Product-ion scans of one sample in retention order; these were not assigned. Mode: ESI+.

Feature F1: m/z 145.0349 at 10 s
mz_values: [126.9549,122.0189,121.9659,104.0084,102.9700,97.0075,84.9596]
intensity_values: [56,999,116,33,31,98,226]

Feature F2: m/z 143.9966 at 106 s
mz_values: [122.0189,121.9658,120.9806,120.0233,102.9701,97.0075,84.9596]
intensity_values: [527,78,55,474,191,148,999]

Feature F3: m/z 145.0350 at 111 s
mz_values: [122.0190,121.9659,97.0072,84.9596]
intensity_values: [999,113,88,174]

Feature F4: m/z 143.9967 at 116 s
mz_values: [122.0190,121.9659,120.9805,120.0233,102.9701,102.0128,97.0074,84.9596]
intensity_values: [527,89,49,498,168,49,183,999]

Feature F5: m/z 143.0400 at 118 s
mz_values: [120.0234,102.9701,102.0129,97.0074,84.9596,78.9971]
intensity_values: [999,116,73,201,701,55]

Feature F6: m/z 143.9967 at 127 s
mz_values: [122.0190,121.9659,120.0233,102.9700,97.0073,84.9596,78.9971]
intensity_values: [604,132,583,157,208,999,60]

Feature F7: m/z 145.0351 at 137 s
mz_values: [128.0493,122.0190,121.9659,97.0073,84.9597]
intensity_values: [43,999,205,71,164]

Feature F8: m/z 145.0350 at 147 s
mz_values: [122.0190,121.9660,104.0085,97.0075,84.9596,62.9293]
intensity_values: [999,220,40,70,115,51]

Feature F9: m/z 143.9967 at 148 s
mz_values: [122.0190,121.9659,120.9809,120.0234,102.9700,102.0131,97.0075,84.9596,78.9974]
intensity_values: [713,236,63,656,149,71,249,999,83]

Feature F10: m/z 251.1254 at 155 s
mz_values: [251.1244,150.1276,145.8643,138.8491]
intensity_values: [999,38,30,30]

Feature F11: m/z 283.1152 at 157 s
mz_values: [283.1147,231.8225,207.9570,164.1662,84.0806,82.0655,61.0113,56.9681]
intensity_values: [999,80,71,76,161,100,61,66]

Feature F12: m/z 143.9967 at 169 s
mz_values: [122.0190,121.9660,120.9805,120.0234,102.9700,102.0128,97.0075,84.9597,78.9972,60.9581]
intensity_values: [896,350,60,816,169,65,244,999,61,34]

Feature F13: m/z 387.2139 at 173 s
mz_values: [387.2127,371.4406,340.1285,253.9030,131.9422,86.0967]
intensity_values: [999,58,58,64,58,125]

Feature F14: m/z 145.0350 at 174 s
mz_values: [122.0189,121.9659,104.0085,103.9554,97.0075,84.9595,62.9293]
intensity_values: [999,309,48,55,71,125,56]

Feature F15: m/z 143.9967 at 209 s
mz_values: [122.0190,121.9659,120.9651,120.0233,103.9549,103.0542,102.9701,102.0130,97.0074,84.9597,79.0180,78.9971,62.9293,60.9580]
intensity_values: [999,478,35,788,30,31,143,79,309,966,78,39,86,71]

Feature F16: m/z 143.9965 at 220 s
mz_values: [128.0620,122.0190,121.9660,120.9653,120.0234,117.0696,103.9554,102.9700,97.0075,88.0231,84.9597,79.0178,78.9970,62.9294,60.9870,60.9581]
intensity_values: [37,999,600,32,760,41,32,172,289,102,939,143,87,116,34,69]

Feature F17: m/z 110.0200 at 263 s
mz_values: [96.0090,93.0444,87.0040,81.0699,77.9988,67.0545]
intensity_values: [52,34,999,35,120,165]

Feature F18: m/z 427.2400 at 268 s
mz_values: [427.2414,369.0294,245.0642,96.0441,81.0705,64.9675,53.0609]
intensity_values: [999,83,64,152,81,53,59]

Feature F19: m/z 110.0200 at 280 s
mz_values: [96.0092,87.0039,81.0698,77.9986,67.0545]
intensity_values: [73,999,45,113,164]

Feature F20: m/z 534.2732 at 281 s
mz_values: [510.1379,466.2536,465.2512,447.2416,429.2313,160.8345,116.1325,71.0193,69.9113]
intensity_values: [66,109,999,643,236,65,55,52,49]

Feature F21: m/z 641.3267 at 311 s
mz_values: [509.2961,438.8954,361.7599,349.1475,337.1477,315.1684,225.0687,224.0655,212.0660,129.9111,83.9656]
intensity_values: [41,44,47,59,525,93,50,999,330,37,35]

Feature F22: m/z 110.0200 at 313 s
mz_values: [96.0093,88.0045,87.0039,81.0698,77.9988,72.9375,67.0545]
intensity_values: [95,36,999,49,113,36,127]

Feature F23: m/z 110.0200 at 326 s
mz_values: [96.0091,87.0040,77.9988,67.0546]
intensity_values: [87,999,117,66]

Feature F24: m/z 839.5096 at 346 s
mz_values: [447.2193,430.2105,429.2077,428.1962,427.1927,412.2010,411.1980,410.1920,409.1808,407.1713,268.8192,164.9867,157.0661,154.9954]
intensity_values: [52,57,884,37,63,52,999,39,191,37,31,32,33,32]

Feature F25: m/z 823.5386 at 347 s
mz_values: [719.8662,467.2678,450.2639,449.2557,431.2483,413.2381,357.3485,304.0415,128.9679,56.0254]
intensity_values: [73,119,77,999,607,480,60,64,80,47]

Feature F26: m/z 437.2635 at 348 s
mz_values: [437.2613,227.1863,187.1469,159.1166]
intensity_values: [999,32,37,133]

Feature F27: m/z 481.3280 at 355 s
mz_values: [481.3284,238.9826,184.0730,109.1018,104.1068,92.0485]
intensity_values: [999,50,228,47,200,49]

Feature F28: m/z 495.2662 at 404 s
mz_values: [472.2544,467.2471,455.3100,450.2386,449.2354,432.2284,431.2238,429.2112,413.2144,411.1977,324.9029,166.8212,76.8884]
intensity_values: [57,116,201,113,999,152,974,71,332,95,51,47,40]

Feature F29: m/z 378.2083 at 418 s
mz_values: [355.1922,338.1865,337.1815,335.1654,333.1516,304.9804,275.2987,264.7292,90.9475,72.9376]
intensity_values: [471,89,999,520,64,47,48,44,40,41]

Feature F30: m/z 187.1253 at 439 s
mz_values: [187.1226,122.9641,96.0769,88.0217]
intensity_values: [999,225,46,445]

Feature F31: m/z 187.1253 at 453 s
mz_values: [187.1232,122.9648,114.8757,88.0215,83.0857,58.0692]
intensity_values: [999,183,39,424,51,34]

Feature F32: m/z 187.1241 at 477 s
mz_values: [187.1225,122.9644,88.0213,85.9366,83.0856]
intensity_values: [999,208,233,29,37]

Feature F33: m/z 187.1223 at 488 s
mz_values: [187.1223,145.9799,122.9643,88.0214,77.9534,57.0750]
intensity_values: [999,32,169,342,27,30]

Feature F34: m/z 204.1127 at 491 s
mz_values: [162.1277,154.9899,131.9740,113.9634,72.9372]
intensity_values: [50,79,395,999,93]

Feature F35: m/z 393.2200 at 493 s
mz_values: [372.6521,347.1874,330.1781,329.1762,327.1609,311.1661,309.1500,307.1347,207.8145,188.9616,95.0851]
intensity_values: [36,331,91,999,93,237,258,171,41,40,36]

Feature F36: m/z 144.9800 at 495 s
mz_values: [144.9821,121.9659,103.9554,62.9294]
intensity_values: [43,999,151,198]

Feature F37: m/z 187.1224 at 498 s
mz_values: [187.1225,145.9803,122.9641,88.0213,83.0857]
intensity_values: [999,44,157,244,43]

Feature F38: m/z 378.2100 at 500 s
mz_values: [355.1929,337.1815,335.1684,333.2333,213.9832,89.0288]
intensity_values: [575,999,490,67,84,48]

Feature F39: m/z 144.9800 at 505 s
mz_values: [144.9821,121.9659,103.9554,62.9294]
intensity_values: [36,999,154,212]

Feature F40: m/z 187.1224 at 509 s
mz_values: [187.1225,145.9800,131.9651,122.9642,99.8546,88.0214,83.0855]
intensity_values: [999,36,18,162,20,185,35]

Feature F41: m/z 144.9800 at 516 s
mz_values: [144.9821,121.9660,103.9554,62.9294]
intensity_values: [39,999,125,201]

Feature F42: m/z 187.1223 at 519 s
mz_values: [187.1226,141.8710,122.9640,118.8407,94.8922,88.0215,83.0854,64.9686,61.0024]
intensity_values: [999,18,149,18,18,188,30,15,14]

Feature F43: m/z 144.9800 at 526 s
mz_values: [144.9821,121.9660,103.9554,62.9294]
intensity_values: [42,999,142,213]

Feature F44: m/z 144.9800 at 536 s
mz_values: [144.9820,121.9660,103.9555,62.9294]
intensity_values: [42,999,140,207]

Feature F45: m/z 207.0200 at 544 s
mz_values: [184.0014,165.9908,148.1117,133.9744,131.9741,116.9716,115.9639,113.9635]
intensity_values: [108,77,37,247,38,55,999,46]

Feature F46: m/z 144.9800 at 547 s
mz_values: [144.9819,121.9660,103.9554,62.9294]
intensity_values: [47,999,139,210]

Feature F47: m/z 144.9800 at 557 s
mz_values: [144.9819,121.9660,103.9555,62.9294]
intensity_values: [46,999,119,193]

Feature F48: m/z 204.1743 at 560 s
mz_values: [204.1743,154.9904,131.9740,113.9634,72.9375]
intensity_values: [271,85,380,999,85]

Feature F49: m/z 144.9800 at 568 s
mz_values: [144.9818,121.9659,103.9554,62.9293]
intensity_values: [46,999,136,193]

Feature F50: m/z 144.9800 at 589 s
mz_values: [144.9818,121.9659,103.9554,62.9293]
intensity_values: [41,999,115,191]

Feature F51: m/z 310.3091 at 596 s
mz_values: [310.3077,264.9866,246.9770,245.9825,160.9651,142.9545,80.9393]
intensity_values: [999,209,519,86,189,77,48]

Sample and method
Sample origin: Rattus norvegicus
Acquired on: Q Exactive
Preparation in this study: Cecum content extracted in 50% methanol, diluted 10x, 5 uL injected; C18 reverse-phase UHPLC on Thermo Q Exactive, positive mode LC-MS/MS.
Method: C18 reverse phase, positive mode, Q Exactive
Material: cecum
Setting: site MI
Extract: 50% MeOH
Study: CMI - SEED - Cecum Metabolomics
Keywords: rat, cecum, SEED, CMI
